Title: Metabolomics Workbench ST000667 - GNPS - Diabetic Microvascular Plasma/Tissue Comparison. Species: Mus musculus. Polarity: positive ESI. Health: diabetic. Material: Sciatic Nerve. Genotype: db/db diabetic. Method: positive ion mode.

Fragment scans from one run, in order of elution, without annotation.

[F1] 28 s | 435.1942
96.9305	108
112.8992	177
136.9364	142
138.9378	144
176.8754	310
178.8732	266
238.9225	226
254.9010	291
270.9459	114
277.0849	628
330.8174	199
336.8948	97
336.9165	384
352.8903	637
374.8243	495
375.0487	640
375.0703	126
435.1993	999

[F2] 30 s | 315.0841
59.0607	29
112.8915	27
136.9401	94
176.8706	33
176.8829	50
178.8809	34
232.9931	614
233.0769	38
254.8984	170
254.9711	514
279.2334	42
280.2484	42
315.0842	999

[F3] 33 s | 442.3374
59.0519	155
115.0718	34
117.0916	108
175.1330	193
233.1729	129
291.2168	35
382.2653	62
382.2895	25
425.3089	999
442.3376	893

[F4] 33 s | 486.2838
83.0852	24
100.1136	197
105.0738	63
387.1817	52
400.7780	18
486.2835	999

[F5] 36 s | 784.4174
376.2576	170
390.2759	32
392.2757	25
393.2764	53
393.2862	50
394.2688	48
398.2414	999
784.4119	131

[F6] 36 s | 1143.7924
376.2580	522
393.2846	999
751.5077	299
768.5339	768
1143.7848	182

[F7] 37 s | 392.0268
271.9420	52
359.2133	26
373.0540	35
374.0442	35
374.2465	999
375.2468	215
376.2606	217

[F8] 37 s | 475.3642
59.0639	169
60.0658	34
100.1143	88
251.0526	19
293.1869	22
302.1839	39
307.1202	35
363.1616	23
376.2594	857
415.2072	86
433.2200	62
475.3646	999

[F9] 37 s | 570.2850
116.9687	142
134.9769	26
195.0366	999
376.2643	21
570.2881	830

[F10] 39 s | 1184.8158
434.3126	999
809.5600	361
1184.8163	138

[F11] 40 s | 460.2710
83.0487	12
91.0553	9
116.9622	16
119.0857	431
135.0807	113
145.0508	12
147.0662	12
195.0361	41
195.0499	10
196.0341	27
281.1423	87
295.1239	13
415.2082	356
415.2404	26
442.2067	10
443.2028	66
443.2386	15
460.2682	999

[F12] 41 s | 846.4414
119.0857	106
135.0807	31
281.1399	54
415.2120	999
432.2375	510
846.4429	224

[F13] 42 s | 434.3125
59.0632	179
107.0868	8
119.0860	58
120.0898	38
121.0930	10
135.0802	27
136.0848	16
137.0865	7
282.1426	9
283.1450	10
374.2445	67
376.2609	27
417.2171	204
434.3134	999

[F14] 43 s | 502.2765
88.0786	319
119.0843	119
245.1770	73
415.2167	159
502.2826	999

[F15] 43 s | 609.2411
116.9672	82
134.9799	22
195.0360	999
414.2151	63
415.2224	105
549.1033	21
609.2386	389

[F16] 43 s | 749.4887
334.2908	27
335.3008	64
358.2882	28
372.2281	109
374.2444	999
376.2615	100
415.2210	102
416.2023	20
417.2085	41
437.1882	115
437.2012	21
453.1705	394
455.1631	21
455.1857	32
749.4967	257

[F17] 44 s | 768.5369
376.2600	999
393.2865	544
751.5092	86
768.5356	171

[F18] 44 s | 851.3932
336.2250	29
376.2632	163
376.2863	26
393.2944	55
420.2809	155
437.1943	999
437.3141	43
475.3633	27
476.3678	21
577.5099	79
851.3969	281

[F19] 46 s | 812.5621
302.1909	24
336.2292	228
376.2607	396
392.2537	72
393.2865	248
398.2437	419
404.2943	68
414.2307	55
420.2884	999
421.3200	340
436.3058	95
437.3123	426
617.1878	76
618.1552	25
618.1791	76
795.5084	41
795.5345	113

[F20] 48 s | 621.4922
230.2476	999
392.2584	32
621.4944	790

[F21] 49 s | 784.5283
308.1972	21
370.2959	33
374.2469	28
376.2592	999
392.2542	340
393.2853	615
409.2803	30
767.5037	119
784.5273	175

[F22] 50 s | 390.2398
57.0738	24
116.9690	34
117.9723	21
195.0387	65
196.0376	36
205.0937	15
248.1019	19
288.1697	77
306.1797	101
316.1718	48
317.2022	41
349.0601	14
355.2639	17
357.2068	24
372.0589	18
372.2268	324
373.2713	62
390.2380	999

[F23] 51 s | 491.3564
59.0667	20
100.1149	40
176.1030	17
195.0335	140
207.1089	37
224.1429	15
308.1991	422
373.2604	21
374.2455	264
374.2713	25
390.2413	13
392.2554	558
407.2435	59
431.2095	34
434.2507	20
478.3126	125
478.3347	45
491.3582	999

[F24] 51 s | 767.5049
308.1933	93
374.2358	40
376.2602	43
391.2470	30
391.3362	51
392.2538	999
434.3131	43
645.1298	65
707.2394	27
750.4996	28
767.5027	413

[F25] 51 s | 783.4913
308.1993	149
374.2484	101
376.2643	90
390.2330	33
391.3057	25
392.2562	999
720.1546	34

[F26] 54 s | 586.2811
116.9678	122
195.0358	787
315.8888	20
391.3283	29
392.2604	88
392.2921	29
526.0304	28
586.2751	999

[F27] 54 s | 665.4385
381.1126	19
396.2262	15
406.2221	15
423.2488	18
462.2813	64
479.3032	22
479.3170	12
480.3064	8
489.3030	23
507.3000	14
563.3678	173
581.3536	8
581.3843	43
605.1790	5
647.4205	104
647.4522	5
665.4349	999

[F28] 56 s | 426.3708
59.0620	359
101.0595	36
217.1508	13
351.2898	67
409.2175	90
409.3145	90
409.3331	90
409.3545	90
426.3661	999

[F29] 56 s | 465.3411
59.0618	92
81.0800	43
116.9684	138
195.0368	200
241.0212	74
256.9746	115
280.2050	120
301.0019	83
346.2517	74
364.2552	326
385.2885	835
388.2618	999
405.1848	96
405.3311	72
420.9993	73
421.2440	122
448.3141	644
465.3430	446

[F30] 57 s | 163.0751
51.0241	28
51.0311	21
77.0405	500
105.0341	999
115.0530	31
163.0772	794

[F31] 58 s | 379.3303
59.0617	23
123.1176	87
145.9095	25
149.0240	60
154.9328	17
172.9422	28
214.9539	187
216.9481	46
240.1930	40
256.9645	56
256.9790	17
258.9471	25
292.2036	30
306.2422	275
344.2368	26
362.2780	73
362.2997	33
379.3329	999

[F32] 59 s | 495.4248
59.0621	183
184.0744	234
185.0756	97
216.9476	94
217.0147	87
331.1611	147
345.1879	93
347.2178	53
374.9368	299
385.3159	117
392.9518	85
414.9564	58
435.1179	59
435.1614	119
437.3737	368
446.3031	105
478.3310	78
495.4249	999

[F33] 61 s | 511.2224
83.0514	27
119.0861	117
175.0147	42
215.0483	81
315.0929	126
329.1996	35
333.1144	28
346.9337	23
390.2042	30
390.9725	154
393.1449	320
433.1752	83
434.2636	190
448.2872	65
449.2709	32
469.0054	26
478.3155	331
511.2238	999

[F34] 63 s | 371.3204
57.0745	26
59.0633	999
95.0859	25
116.9674	22
129.0544	26
195.0356	164
232.9706	28
232.9842	21
268.2635	802
293.0139	115
310.9995	24
328.9908	25
329.0048	50
335.2947	49
353.3254	35
354.2306	39
371.3255	341

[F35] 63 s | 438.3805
67.0550	46
89.0609	198
133.0878	531
149.0326	34
151.1021	103
239.1461	972
244.2665	219
256.9709	202
292.1883	144
341.2663	104
376.2694	109
421.2911	403
421.3505	999

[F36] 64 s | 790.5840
117.0907	27
175.1338	21
227.1971	9
233.1729	17
291.1964	10
414.2124	26
605.5476	325
693.4760	32
773.5550	145
790.5790	999

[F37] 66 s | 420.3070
129.0192	22
214.9636	28
256.9319	23
310.9819	25
313.0012	54
325.0369	93
360.9620	27
361.2320	970
361.2678	38
385.2787	28
403.1497	32
403.2318	48
420.3054	999

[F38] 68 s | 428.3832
59.0612	140
59.0687	39
232.9944	78
261.1658	83
428.3799	999

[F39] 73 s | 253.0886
59.0630	404
114.9533	40
116.9679	710
134.9788	60
152.9875	38
195.0360	999
253.0888	101

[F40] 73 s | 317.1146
98.9767	163
136.9317	256
196.9165	269
196.9469	154
219.0820	162
256.9635	999
274.9672	249
274.9784	227
282.2460	253

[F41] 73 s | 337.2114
59.0629	999
98.9748	31
174.9318	30
201.0461	58
214.9513	30
216.9466	94
234.8978	21
234.9630	69
256.9600	36
274.9804	22
277.0046	23
279.0916	132
294.9664	23
295.0408	23
320.2206	24
337.2123	313

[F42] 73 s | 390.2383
57.0743	60
111.1158	18
116.9687	56
125.1312	20
175.1465	23
195.0391	77
196.0392	133
222.1217	21
223.1070	23
263.2260	25
306.1806	385
319.3017	57
337.3080	111
355.2655	19
355.3264	82
372.0486	26
373.3265	69
390.2381	999

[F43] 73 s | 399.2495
57.0733	17
59.0630	37
85.0284	18
101.0965	30
174.9496	16
199.0712	227
214.9554	26
216.9503	24
225.0824	12
256.9637	131
274.9730	26
294.9567	21
299.1609	304
317.1117	21
338.9684	183
356.9709	30
356.9908	23
399.2462	999

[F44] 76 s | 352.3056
57.0719	34
59.0624	23
71.0928	25
85.1036	62
89.0602	128
133.0846	119
146.8812	27
177.1178	100
195.1210	165
206.8898	22
229.2075	34
232.9833	123
251.0007	71
293.0077	75
310.9742	79
335.2799	999
335.3077	27
352.3055	206

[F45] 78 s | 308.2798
57.0749	41
71.0857	31
85.1161	25
89.0618	151
129.1072	21
133.0912	155
145.1019	44
151.0963	414
179.8556	37
195.0398	139
199.1413	39
255.2197	44
273.2115	91
291.2574	999
308.2782	150

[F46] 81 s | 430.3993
59.0624	487
85.0304	122
395.3976	39
413.3555	40
430.4019	999

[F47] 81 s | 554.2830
365.2273	34
413.2654	999
456.2510	25
493.2417	39
509.8951	40
554.2814	624

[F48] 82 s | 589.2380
59.0615	102
395.0722	109
589.2376	999

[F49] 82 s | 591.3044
59.0631	122
71.0863	19
121.0627	20
133.0856	31
177.1116	57
221.1353	20
247.2062	48
248.2095	21
291.2337	39
292.2396	85
383.0314	36
447.2521	38
448.2714	43
470.1637	30
533.3683	31
573.3868	22
574.4012	455
591.3076	999

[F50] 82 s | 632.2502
119.0837	75
377.0495	78
455.1022	187
495.1278	191
495.1450	106
573.1783	999
573.2131	76
615.2198	303
632.2479	174

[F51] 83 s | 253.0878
59.0633	411
88.9375	35
114.9528	35
116.9683	925
134.9783	63
195.0361	999
253.0907	136

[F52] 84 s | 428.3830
59.0635	305
133.0857	23
133.1044	11
267.1598	16
367.9424	56
393.2216	39
411.2580	159
411.3252	40
428.3848	999

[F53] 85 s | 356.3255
59.0643	916
69.0392	240
81.0724	74
95.0517	121
151.1583	203
153.1289	383
227.1225	93
253.1420	460
289.2066	421
293.2069	71
300.1580	143
321.2392	222
321.2663	222
321.2850	999
339.2627	228
339.2740	147
339.2903	342
356.3223	740

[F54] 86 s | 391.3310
123.1164	55
149.0231	199
174.0882	22
192.1057	20
195.0441	33
197.0472	27
223.0649	39
225.0613	44
252.1897	23
289.1718	20
299.0862	20
300.2206	20
318.2424	400
331.1891	21
359.1902	22
373.0605	17
374.2609	76
391.3289	999

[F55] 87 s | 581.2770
59.0642	145
133.0861	37
195.0347	127
232.9849	61
371.0570	15
387.2028	16
387.2144	47
416.9697	49
458.9282	34
460.9204	51
461.1857	235
477.1046	52
501.3816	84
520.9709	18
581.2765	999

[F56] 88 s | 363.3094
59.0656	284
133.0805	269
184.0637	316
195.0362	325
195.1198	407
198.9736	767
200.9388	330
201.0378	248
207.1407	252
240.9873	271
242.9785	999
249.2208	368
258.9978	656
260.9707	377
260.9921	612
328.2548	422
346.2782	325
363.3107	722

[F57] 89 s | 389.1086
116.9679	331
134.9787	37
195.0353	999
329.0056	31
371.0521	193

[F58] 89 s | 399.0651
59.0608	24
174.9347	62
180.9787	32
199.0726	83
214.9519	86
234.9686	162
256.9619	327
256.9780	94
274.9735	58
294.9566	61
299.1690	81
338.9626	999
356.9839	111

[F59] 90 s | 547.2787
59.0629	211
133.0837	26
177.1105	29
184.0708	39
247.2074	32
291.2273	29
335.2661	45
383.1304	24
401.1473	23
403.2363	53
426.9979	31
427.0120	31
427.1305	24
443.1630	41
529.3715	69
530.3743	123
530.4037	23
547.2795	999

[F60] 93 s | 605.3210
59.0629	77
217.0184	411
354.9487	12
396.9830	9
411.0459	416
425.1480	52
442.3255	34
443.1484	17
481.0309	14
485.1068	14
528.3563	10
544.9349	10
547.2567	10
588.1818	53
588.4310	11
605.3198	999

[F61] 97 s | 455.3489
59.0632	176
195.0324	85
261.1067	49
283.2804	102
313.2777	301
314.2777	999
334.9296	195
335.0467	50
374.9400	35
394.9737	54
437.2794	152

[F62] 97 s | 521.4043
59.0631	67
184.0786	50
195.0376	155
308.1971	387
313.2635	100
327.3383	61
374.2429	233
392.2613	438
460.9378	83
461.2563	57
462.2463	131
462.2678	97
486.2592	43
486.3695	940
504.2319	58
504.2542	47
504.3787	999
521.4003	426

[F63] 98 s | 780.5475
133.0818	42
195.0434	20
305.2508	56
405.3288	21
426.3610	37
518.3162	44
518.3394	42
560.3204	25
615.1895	26
617.1766	31
656.2239	27
676.2902	37
718.2855	93
718.3823	29
720.1973	48
720.3060	38
763.5195	140
780.5394	999

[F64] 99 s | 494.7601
104.1034	84
119.0867	60
195.0360	269
195.0539	38
283.2596	278
293.0843	188
333.1229	226
477.2166	999
477.3434	240

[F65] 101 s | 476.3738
81.0672	8
81.0754	12
85.0276	31
177.1742	17
195.0359	36
253.1407	7
307.1137	22
313.2721	81
363.1705	16
364.1730	41
415.2271	141
433.2325	212
459.2685	27
459.2851	46
476.3716	999

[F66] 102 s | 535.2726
59.0628	388
104.1004	95
104.1122	168
195.0449	518
274.9817	102
341.2656	999
398.0648	185
404.7719	62
414.9599	567
418.3715	63
432.9751	129
473.0810	202
473.1577	67
474.9707	539
475.2091	674
476.2242	202
491.1605	137

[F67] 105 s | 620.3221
104.1075	38
273.0255	12
321.2079	24
339.2881	40
426.3576	183
439.1888	27
445.1995	25
457.2005	35
475.2136	10
480.3065	26
500.2465	58
501.2253	46
504.2757	75
560.2231	10
560.2764	28
560.3016	132
603.2228	30
620.3231	999

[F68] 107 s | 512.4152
87.1029	32
89.0584	59
124.9969	40
133.0868	120
177.1129	115
184.0736	999
185.0759	406
186.0780	368
283.1841	36
301.2771	29
327.2064	210
391.9850	34
392.2491	92
408.9780	34
452.3004	63
494.3576	47
495.3870	393
512.4135	912

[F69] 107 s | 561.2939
59.0633	122
290.9144	7
343.1864	20
397.1573	8
500.9708	9
501.1493	14
501.1849	143
501.2062	9
501.2353	44
502.2374	70
503.3554	19
505.2745	14
517.1271	10
519.2008	14
543.3830	31
559.4921	5
561.2953	999

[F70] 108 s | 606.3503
103.0263	14
145.0701	44
147.0467	115
184.0749	25
189.0945	31
191.0761	65
217.0182	120
218.0241	60
221.0819	34
253.0907	58
279.1288	106
409.2284	238
411.0528	18
412.0446	60
412.0595	61
457.2141	29
571.3096	115
606.3476	999

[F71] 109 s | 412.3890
59.0627	891
217.0173	97
218.0205	109
232.9830	46
250.9900	21
293.0050	42
352.0413	24
374.2982	22
377.2831	25
395.1842	18
412.3884	999

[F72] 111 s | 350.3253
57.0725	47
71.0870	43
85.1022	34
89.0602	57
99.1181	30
127.1477	33
133.0861	36
151.0972	194
333.2437	22
333.2979	999
350.3260	259

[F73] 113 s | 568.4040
184.0743	337
492.3419	46
510.3053	20
510.3548	999
568.4024	136

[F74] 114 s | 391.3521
59.0626	735
116.9692	136
117.9724	97
149.0228	999
167.0300	162
177.0899	119
195.0351	163
196.0376	289
197.0424	370
268.9515	118
279.1611	120
330.9590	228
373.0523	208
373.3047	312
374.2474	104
